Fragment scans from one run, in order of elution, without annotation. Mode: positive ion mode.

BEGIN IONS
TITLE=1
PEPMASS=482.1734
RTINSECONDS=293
350.0954 8
394.1576 100
395.1621 29
396.1545 38
397.1505 10
404.1859 4
440.1657 5
END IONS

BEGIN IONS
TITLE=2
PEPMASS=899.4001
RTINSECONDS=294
220.1329 4
302.1310 8
503.2469 10
811.3837 100
812.3869 50
813.3842 41
814.3854 15
857.3892 6
899.4002 70
END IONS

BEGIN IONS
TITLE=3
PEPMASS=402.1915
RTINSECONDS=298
201.1511 8
212.0706 15
214.0859 7
230.0813 14
244.0971 6
272.0913 8
282.1483 7
283.1571 35
284.1644 34
300.1594 45
301.1628 9
316.1540 8
328.1552 37
329.1579 7
342.1706 52
343.1744 11
360.1812 23
402.1922 100
END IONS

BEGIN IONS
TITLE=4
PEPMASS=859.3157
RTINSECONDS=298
402.1914 85
403.1949 23
404.1959 4
429.3009 8
431.3144 4
441.1523 100
442.1558 27
443.1625 4
END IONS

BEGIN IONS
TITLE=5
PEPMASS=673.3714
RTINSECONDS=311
317.2092 100
318.2131 20
379.1523 79
380.1555 18
END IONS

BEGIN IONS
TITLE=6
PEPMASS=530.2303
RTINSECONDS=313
95.0849 7
141.0889 11
184.1704 16
185.1710 10
232.0518 8
245.0686 7
302.1298 40
303.1241 8
304.1263 7
374.1526 50
375.1487 8
376.1466 9
442.2148 100
443.2145 30
444.2096 28
527.4987 26
528.4986 7
530.2307 18
END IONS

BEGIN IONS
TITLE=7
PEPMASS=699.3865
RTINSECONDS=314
317.2086 33
318.2118 5
405.1671 100
406.1708 23
END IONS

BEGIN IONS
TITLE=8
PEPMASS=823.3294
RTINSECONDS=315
383.1851 38
384.1876 10
405.1668 100
406.1705 26
407.1774 5
439.1728 15
441.1515 89
441.2029 6
442.1557 20
443.2259 4
END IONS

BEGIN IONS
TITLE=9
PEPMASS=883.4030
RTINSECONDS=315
302.1301 7
503.2456 11
795.3873 100
796.3909 51
797.3878 40
798.3889 15
841.3926 6
883.4042 71
END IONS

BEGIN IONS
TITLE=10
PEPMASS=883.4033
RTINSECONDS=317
220.1335 5
302.1308 11
503.2451 13
505.2439 4
648.3196 4
795.3876 100
796.3914 53
797.3876 42
798.3896 15
841.3920 5
883.4037 54
END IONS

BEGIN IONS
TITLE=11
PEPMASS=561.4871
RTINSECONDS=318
81.0704 15
95.0854 16
109.1013 15
121.1010 11
123.1163 14
135.1140 15
139.0736 10
181.0840 10
195.1354 12
293.2507 12
307.2634 10
321.2737 10
333.1277 12
419.3919 10
433.4033 15
449.3595 12
543.4797 13
561.4893 100
END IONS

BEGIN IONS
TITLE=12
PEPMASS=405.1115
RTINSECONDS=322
123.1157 8
133.0997 7
181.0054 5
194.9842 7
196.9990 11
249.0311 4
263.0452 5
288.0545 8
317.0956 14
319.1073 9
331.0933 8
345.0888 6
347.1008 6
359.1623 73
360.1335 72
361.1376 19
365.1142 6
403.1519 100
END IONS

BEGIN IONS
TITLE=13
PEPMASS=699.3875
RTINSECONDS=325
319.2248 96
320.2281 18
360.1337 100
361.1382 31
362.1414 5
381.1707 15
403.1522 66
404.1560 17
END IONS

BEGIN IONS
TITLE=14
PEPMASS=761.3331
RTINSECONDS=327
123.0424 16
209.0788 18
311.1667 14
319.2251 12
360.1337 9
367.1702 16
369.1593 22
369.1888 34
370.1904 11
371.1660 21
374.1951 19
381.1707 100
382.1724 29
383.1782 10
395.1552 11
413.1129 14
415.1169 9
674.3439 15
END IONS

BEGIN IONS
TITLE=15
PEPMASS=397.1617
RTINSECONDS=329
183.0022 99
184.0055 92
185.0082 26
210.9966 36
212.0002 38
250.0528 40
262.0528 54
280.0630 33
305.1125 31
306.1161 84
307.1188 58
308.1003 26
309.1030 100
310.1069 69
334.1108 54
335.1139 52
352.1223 51
353.1252 49
END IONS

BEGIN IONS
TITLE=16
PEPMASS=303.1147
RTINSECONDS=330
146.0364 19
155.0862 15
156.0941 9
181.0051 100
182.0085 8
183.0017 32
183.0810 17
184.0884 20
193.1005 10
207.0210 34
211.0751 12
211.1126 17
212.0836 11
219.0558 10
247.0525 27
259.0520 93
260.0565 17
261.0498 27
END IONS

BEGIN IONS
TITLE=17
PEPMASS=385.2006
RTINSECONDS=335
109.1013 7
147.0437 16
175.0388 35
197.0937 9
199.0744 9
225.0910 12
241.0862 13
243.1016 19
255.1334 9
269.1540 32
272.1408 82
273.1464 43
274.1493 7
297.1486 66
298.1526 14
315.1590 100
316.1618 22
383.1869 11
END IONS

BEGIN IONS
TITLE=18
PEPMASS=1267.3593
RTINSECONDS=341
394.0942 38
395.1001 14
396.0927 12
397.0989 5
437.1129 100
438.1161 23
439.1110 32
440.1127 7
455.1229 4
END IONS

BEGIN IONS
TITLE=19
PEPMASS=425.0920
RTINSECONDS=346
109.1005 24
214.9662 100
216.9633 54
240.9824 18
242.9618 65
244.9588 37
305.0941 23
311.0230 16
337.0762 23
340.0635 55
341.0692 29
342.0605 34
343.0683 15
347.1051 16
365.0711 37
367.0678 22
383.0818 36
385.0785 20
END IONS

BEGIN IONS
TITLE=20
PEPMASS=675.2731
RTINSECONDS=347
123.0424 12
123.1162 10
151.1109 5
181.0838 9
209.0799 8
237.1109 5
255.1244 5
281.1345 7
283.1154 5
326.3038 8
347.2564 17
348.2867 100
349.2918 20
351.1400 5
353.1565 9
366.1918 6
673.3980 8
673.4658 5
END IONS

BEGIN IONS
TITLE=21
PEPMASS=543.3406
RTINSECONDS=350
407.2410 100
408.2432 23
487.2792 7
543.3416 71
END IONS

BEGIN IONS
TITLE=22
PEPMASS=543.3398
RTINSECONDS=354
121.0619 5
123.0411 14
137.0573 11
139.0744 5
181.0837 14
195.1006 12
197.0774 9
207.1006 5
209.0779 14
223.0955 8
237.1111 9
267.1217 9
281.1372 6
295.1507 5
321.1791 5
407.2405 100
408.2426 18
543.3406 37
END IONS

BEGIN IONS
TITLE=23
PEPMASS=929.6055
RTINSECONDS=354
123.0433 6
137.0553 6
197.0777 4
237.1101 5
474.2856 23
475.1281 100
475.2441 4
475.2820 8
476.1324 22
476.2971 16
477.1281 29
477.2351 6
477.2600 7
477.3023 5
477.3552 6
478.1301 6
479.3124 7
518.2044 5
END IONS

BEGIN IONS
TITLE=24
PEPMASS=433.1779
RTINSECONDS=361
181.0047 19
208.9996 36
210.9969 10
259.0519 9
275.0471 11
277.0616 13
303.1146 29
306.1021 75
307.1082 28
308.1002 20
313.1436 26
314.1497 10
331.1096 80
332.1134 15
333.1076 23
349.1203 100
350.1237 20
351.1186 30
END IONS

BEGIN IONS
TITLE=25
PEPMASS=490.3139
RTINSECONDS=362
107.0868 17
123.0407 66
123.1151 18
137.0579 35
181.0827 28
197.0795 37
209.0794 100
210.0807 18
223.0935 21
255.1187 27
265.1039 18
283.1133 21
333.1227 23
377.1789 18
451.3191 74
488.2971 44
488.3714 20
490.3164 66
END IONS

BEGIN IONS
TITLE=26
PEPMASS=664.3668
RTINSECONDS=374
123.0413 9
151.0719 28
266.1489 27
279.1555 11
293.1357 76
294.1412 10
307.1516 100
308.1542 14
309.1674 42
366.1912 11
375.1920 29
407.2406 77
408.2452 16
421.2209 34
422.2225 9
423.2368 21
449.2660 34
565.2994 11
END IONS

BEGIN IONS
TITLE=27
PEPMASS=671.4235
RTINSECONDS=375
123.0411 3
123.1161 4
151.0730 2
209.0771 4
303.1146 4
349.1198 3
360.2148 46
361.2183 10
374.1573 2
376.1939 2
407.2407 43
408.2441 10
450.2679 2
489.2010 6
490.2070 2
615.3624 5
671.4244 100
END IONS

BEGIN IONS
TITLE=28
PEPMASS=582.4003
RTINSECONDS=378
136.0748 9
169.0491 20
202.1225 14
204.1380 29
230.1174 84
231.1204 12
232.1331 100
233.1365 16
248.1281 24
258.1123 17
260.1277 12
276.1227 81
277.1257 14
294.1338 27
302.1024 10
304.1182 42
322.1288 54
323.1320 10
END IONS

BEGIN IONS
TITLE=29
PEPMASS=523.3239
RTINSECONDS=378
465.2455 11
521.3090 100
523.3243 83
END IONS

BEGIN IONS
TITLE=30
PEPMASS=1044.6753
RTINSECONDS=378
463.2819 21
464.2866 7
602.3677 16
603.3698 6
604.3817 100
605.3867 36
606.3896 7
END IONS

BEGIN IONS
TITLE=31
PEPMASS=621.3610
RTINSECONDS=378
123.0411 23
137.0571 14
181.0833 11
209.0777 10
211.0919 19
237.1091 11
243.1541 11
304.2634 23
310.3105 21
323.1463 9
477.9904 21
540.0062 49
558.0178 12
618.3563 16
619.2887 13
619.3691 15
619.4315 13
621.3619 100
END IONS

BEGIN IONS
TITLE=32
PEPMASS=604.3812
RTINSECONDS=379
325.1408 6
546.3053 14
547.3093 5
548.3195 8
602.3665 100
604.3810 65
END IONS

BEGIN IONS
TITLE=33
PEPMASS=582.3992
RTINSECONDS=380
123.0421 8
123.1171 7
153.0537 9
179.0326 20
230.1175 100
231.1199 18
232.1325 16
258.1133 7
274.1082 18
274.9998 10
276.1234 48
277.1253 7
302.1014 24
304.1187 8
320.1136 7
322.1261 9
332.1903 8
376.1784 11
END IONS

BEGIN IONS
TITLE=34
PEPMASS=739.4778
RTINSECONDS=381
119.0849 17
123.0407 6
137.0572 5
179.0710 5
213.1640 8
215.1777 6
233.1537 27
259.1691 10
279.2307 7
365.2117 15
367.2226 5
383.2218 39
384.2254 13
393.2091 5
411.2170 100
412.2202 30
443.2439 73
444.2458 18
END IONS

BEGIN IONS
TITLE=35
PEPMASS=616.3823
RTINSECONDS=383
486.2464 1
504.2581 1
560.3204 9
561.3223 3
562.3323 3
563.3397 1
613.4413 1
614.4487 1
616.3827 100
END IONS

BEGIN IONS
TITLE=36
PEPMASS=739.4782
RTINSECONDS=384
119.0851 12
213.1634 10
233.1544 15
259.1705 9
279.2313 10
332.1498 18
365.2099 16
383.2231 25
384.2274 8
388.2115 12
411.2178 100
412.2213 15
434.2187 18
443.2430 55
444.2469 20
462.2141 13
535.3226 28
536.3283 16
END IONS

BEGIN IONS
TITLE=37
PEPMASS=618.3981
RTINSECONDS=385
560.3204 2
562.3353 8
563.3374 2
615.4572 2
616.3827 28
618.3981 100
END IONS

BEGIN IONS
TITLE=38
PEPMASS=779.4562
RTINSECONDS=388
123.0416 2
123.1149 1
151.1112 1
179.0687 1
195.0967 1
197.0799 1
209.0809 1
255.1200 1
266.1513 2
306.2792 12
307.2824 3
349.1213 1
395.1869 3
535.3226 2
723.3953 4
724.4015 1
777.4550 2
779.4559 100
END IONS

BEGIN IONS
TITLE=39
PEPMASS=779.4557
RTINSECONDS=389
123.0406 6
137.0564 3
181.0832 3
197.0824 3
209.0815 3
223.0939 3
255.1210 4
266.1505 4
279.1565 4
303.1183 3
306.2796 4
481.2227 15
482.2219 3
723.3972 4
724.4032 3
776.4579 4
777.4609 5
779.4578 100
END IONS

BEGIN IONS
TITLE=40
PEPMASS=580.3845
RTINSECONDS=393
109.1003 12
121.1011 16
163.0735 10
179.0651 12
181.0808 12
193.0827 11
209.0789 13
237.1107 14
251.1251 10
279.2296 12
300.2882 12
302.1775 24
330.1692 13
362.2296 12
376.2448 12
404.2479 24
478.3179 17
580.3862 100
END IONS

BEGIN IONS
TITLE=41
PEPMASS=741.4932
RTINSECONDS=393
119.0849 11
179.0697 5
187.1477 4
209.0784 4
213.1637 9
233.1549 15
259.1670 11
337.2165 4
365.2101 15
366.2159 5
383.2211 23
384.2248 5
397.2374 5
411.2172 100
412.2210 25
443.2443 54
444.2475 14
741.4944 11
END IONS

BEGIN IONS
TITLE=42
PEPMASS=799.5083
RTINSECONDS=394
184.0730 3
209.0765 1
266.1470 2
279.1573 15
280.1592 2
360.2148 2
407.2426 6
429.2039 1
488.2979 3
503.2788 1
578.3515 2
663.4100 16
664.4122 6
665.4188 1
743.4470 4
744.4474 2
797.4947 4
799.5090 100
END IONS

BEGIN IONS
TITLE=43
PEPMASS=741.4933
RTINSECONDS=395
119.0851 8
173.1319 4
179.0701 6
213.1631 9
215.1799 4
233.1533 16
259.1689 11
337.2163 4
365.2115 20
383.2222 23
384.2232 5
393.2052 6
397.2369 6
411.2174 100
412.2199 24
443.2436 52
444.2466 14
741.4976 16
END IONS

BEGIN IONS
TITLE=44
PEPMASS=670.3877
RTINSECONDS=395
123.0408 10
137.0561 12
245.0615 12
302.1312 80
303.1173 28
304.1266 34
305.1156 13
309.1703 12
331.1099 10
333.1261 13
349.1223 21
351.1223 12
391.1299 14
582.3707 100
583.3725 42
584.3705 33
585.3770 13
670.3878 31
END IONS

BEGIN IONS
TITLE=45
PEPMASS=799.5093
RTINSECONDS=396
151.0732 4
219.1231 2
279.1573 8
360.2145 2
407.2409 43
408.2451 8
409.2446 2
488.2991 33
489.3028 10
663.4091 13
664.4114 5
799.5093 100
END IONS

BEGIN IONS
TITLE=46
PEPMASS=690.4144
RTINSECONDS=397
245.0606 7
302.1311 35
303.1341 8
304.1282 10
602.3978 100
603.4011 37
604.3966 35
605.3985 11
648.4036 6
690.4146 40
END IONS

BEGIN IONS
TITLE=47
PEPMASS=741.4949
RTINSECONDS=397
119.0850 12
179.0703 6
189.1644 5
213.1632 9
233.1534 17
259.1708 10
365.2104 15
366.2156 5
383.2226 24
384.2244 7
393.2076 5
411.2177 100
412.2202 26
443.2436 63
444.2470 13
738.4734 8
739.4802 5
741.4906 7
END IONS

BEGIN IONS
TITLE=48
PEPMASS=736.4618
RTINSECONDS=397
677.4075 5
732.4662 10
733.4705 100
734.4731 35
END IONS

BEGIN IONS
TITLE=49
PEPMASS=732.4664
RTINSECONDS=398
602.3306 1
620.3394 1
674.3887 1
676.4030 6
677.4062 2
730.4510 8
732.4667 100
END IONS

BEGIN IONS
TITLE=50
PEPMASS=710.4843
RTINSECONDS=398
284.1282 70
286.1439 45
302.1387 71
304.1548 19
312.1232 24
314.1392 24
330.1337 97
331.1360 19
332.1490 19
348.1444 64
358.1292 29
358.2002 16
376.1397 100
377.1428 23
386.1966 43
394.1507 22
404.2076 26
450.2128 17
END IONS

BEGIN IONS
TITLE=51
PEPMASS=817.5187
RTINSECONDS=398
123.0413 1
645.4100 1
646.4131 1
761.4568 2
762.4540 1
814.5249 1
817.5182 100
END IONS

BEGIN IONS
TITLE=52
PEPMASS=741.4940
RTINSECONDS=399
119.0845 15
187.1481 7
189.1638 6
213.1632 9
233.1531 29
259.1687 11
337.2166 6
365.2107 19
366.2143 5
383.2221 41
384.2249 7
393.2075 7
397.2360 5
411.2171 100
412.2201 28
443.2430 61
444.2459 23
741.4955 7
END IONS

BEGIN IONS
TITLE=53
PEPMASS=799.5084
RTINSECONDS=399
401.2057 20
407.2391 26
429.2011 32
430.2045 23
447.2127 20
448.2144 15
476.2820 13
488.3035 19
503.2754 35
504.2778 39
522.2908 16
550.3580 14
577.3503 55
578.3512 100
579.3560 31
651.4191 20
652.4254 39
799.5087 88
END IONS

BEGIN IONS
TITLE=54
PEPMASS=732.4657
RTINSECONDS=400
674.3880 4
676.4030 6
730.4509 65
732.4662 100
END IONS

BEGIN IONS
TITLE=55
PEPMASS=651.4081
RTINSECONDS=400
279.1568 4
346.1574 5
392.1628 2
593.3302 4
595.3456 6
596.3504 2
649.3931 41
651.4084 100
END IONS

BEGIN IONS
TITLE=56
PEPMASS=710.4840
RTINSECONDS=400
256.1331 35
260.0911 32
284.1280 100
286.1441 25
302.1380 48
312.1218 25
328.1185 22
330.1331 61
346.1288 20
348.1449 27
358.2010 69
359.2043 17
374.1229 59
376.1389 45
386.1967 60
387.1999 18
430.1867 22
460.2707 34
END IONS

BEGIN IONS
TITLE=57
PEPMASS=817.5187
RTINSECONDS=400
123.0400 1
179.0680 1
181.0827 1
195.0973 1
209.0772 1
237.1082 1
255.1208 1
279.1587 1
303.1165 1
391.1296 1
645.4116 1
761.4588 3
762.4612 1
813.5234 1
814.5326 3
815.4705 1
815.5219 2
817.5185 100
END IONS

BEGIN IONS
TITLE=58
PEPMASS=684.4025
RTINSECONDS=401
232.0503 5
245.0588 11
246.0636 4
302.1306 87
303.1339 17
304.1285 21
348.1374 5
390.1479 5
596.3867 100
597.3907 46
598.3865 33
599.3863 12
642.3906 6
684.4025 41
END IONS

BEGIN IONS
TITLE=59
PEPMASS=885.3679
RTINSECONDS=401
119.0840 70
123.0410 72
137.0573 56
181.0820 50
195.1013 33
197.0744 34
209.0787 41
237.1105 66
239.1288 34
267.1187 40
293.1384 39
651.4122 47
689.2422 40
767.2861 49
768.3031 35
882.5278 45
883.5713 34
885.3783 100
END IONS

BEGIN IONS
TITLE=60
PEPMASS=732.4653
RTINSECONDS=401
279.1558 2
674.3904 2
676.4030 6
677.4070 2
730.4504 31
732.4653 100
END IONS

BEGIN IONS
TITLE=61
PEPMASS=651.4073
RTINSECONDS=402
123.0413 6
346.1579 32
347.1589 4
349.1459 5
352.1741 6
392.1648 14
593.3304 9
595.3445 6
649.3927 100
651.4070 94
END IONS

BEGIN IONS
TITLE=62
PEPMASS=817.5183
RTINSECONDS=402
123.0400 3
137.0575 3
181.0849 2
195.0977 3
197.0799 2
209.0769 4
253.1031 2
267.1208 3
295.1518 3
385.1852 2
407.2397 7
408.2456 6
488.3007 2
761.4581 3
813.5173 5
814.5256 13
815.5322 7
817.5189 100
END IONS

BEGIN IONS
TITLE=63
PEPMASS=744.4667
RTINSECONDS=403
411.2170 2
412.2193 1
443.2448 1
614.3283 1
632.3433 1
688.4025 6
689.4052 2
690.4197 4
691.4247 1
744.4666 100
END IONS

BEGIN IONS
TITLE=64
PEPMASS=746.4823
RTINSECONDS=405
688.4064 4
690.4166 6
744.4673 72
746.4828 100
END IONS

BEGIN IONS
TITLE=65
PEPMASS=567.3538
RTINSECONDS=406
173.0606 23
181.0849 20
187.0740 74
189.0898 21
215.0709 100
217.0845 22
219.0637 62
233.0812 99
235.0928 21
243.0656 44
261.0750 49
261.1490 32
263.0924 39
275.1293 44
279.0850 22
289.1448 93
307.0822 23
317.1396 75
END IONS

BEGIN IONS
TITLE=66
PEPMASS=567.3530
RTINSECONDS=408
123.0407 40
137.0573 24
179.1036 28
181.0839 37
187.0744 46
193.0839 23
195.0997 34
209.0782 43
215.0696 100
223.0921 24
237.1082 39
261.1452 27
289.1446 64
293.1350 25
315.1567 57
317.1405 46
323.1459 38
565.3411 27
END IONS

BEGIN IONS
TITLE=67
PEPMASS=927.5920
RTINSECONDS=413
91.0395 2
151.0728 4
219.1230 6
266.1496 3
279.1560 7
291.1462 1
319.2218 1
347.2048 3
360.2140 1
407.2393 8
488.2979 2
535.3245 2
616.3796 6
617.3827 2
663.4084 4
871.5325 1
925.5745 1
927.5926 100
END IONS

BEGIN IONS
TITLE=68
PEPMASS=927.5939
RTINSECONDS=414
91.0391 1
151.0727 3
219.1228 5
266.1484 3
279.1581 4
291.1465 1
347.2083 3
360.2169 1
407.2416 18
408.2448 4
535.3260 1
616.3825 17
617.3876 5
618.3916 1
663.4099 4
664.4153 2
925.6282 1
927.5931 100
END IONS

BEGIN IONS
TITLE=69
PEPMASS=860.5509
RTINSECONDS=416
804.4869 3
805.4915 1
858.5345 8
860.5507 100
END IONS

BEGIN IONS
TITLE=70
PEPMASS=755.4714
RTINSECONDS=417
123.0417 1
137.0565 1
177.0899 1
181.0845 1
195.0983 1
237.1083 1
255.0652 1
267.1216 1
403.2129 1
699.4075 4
700.4106 2
753.4573 2
755.4709 100
END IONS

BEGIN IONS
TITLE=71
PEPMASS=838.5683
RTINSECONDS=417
328.1550 12
338.1387 23
356.1497 34
374.1617 20
384.1453 59
385.1475 13
402.1554 100
403.1587 21
420.1677 31
430.1495 21
440.2085 17
448.1622 47
458.2167 44
459.2219 14
476.2311 11
504.2239 24
514.2812 32
532.2911 12
END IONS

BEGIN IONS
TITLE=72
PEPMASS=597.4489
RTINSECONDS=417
123.0415 9
123.0795 5
137.0561 6
179.0669 6
181.0827 9
193.0829 5
197.0789 7
209.0785 7
237.1114 9
282.2780 5
295.1497 5
309.1351 4
317.2096 100
318.2118 24
319.2236 27
323.1460 6
595.4316 15
597.4485 51
END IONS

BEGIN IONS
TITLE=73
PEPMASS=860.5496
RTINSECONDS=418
804.4855 3
858.5341 34
860.5494 100
END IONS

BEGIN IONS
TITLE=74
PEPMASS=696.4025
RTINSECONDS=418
307.2630 97
308.2666 19
608.3864 100
609.3900 40
610.3859 35
611.3859 12
654.3926 10
655.3946 4
696.4025 46
END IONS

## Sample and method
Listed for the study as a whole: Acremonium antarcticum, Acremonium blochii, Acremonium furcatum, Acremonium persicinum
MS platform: impact HD
Preparation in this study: Fungi grown on Cheerios-based medium, extracted, analysed by LC-MS/MS on a Bruker impact HD QTOF.
Sample: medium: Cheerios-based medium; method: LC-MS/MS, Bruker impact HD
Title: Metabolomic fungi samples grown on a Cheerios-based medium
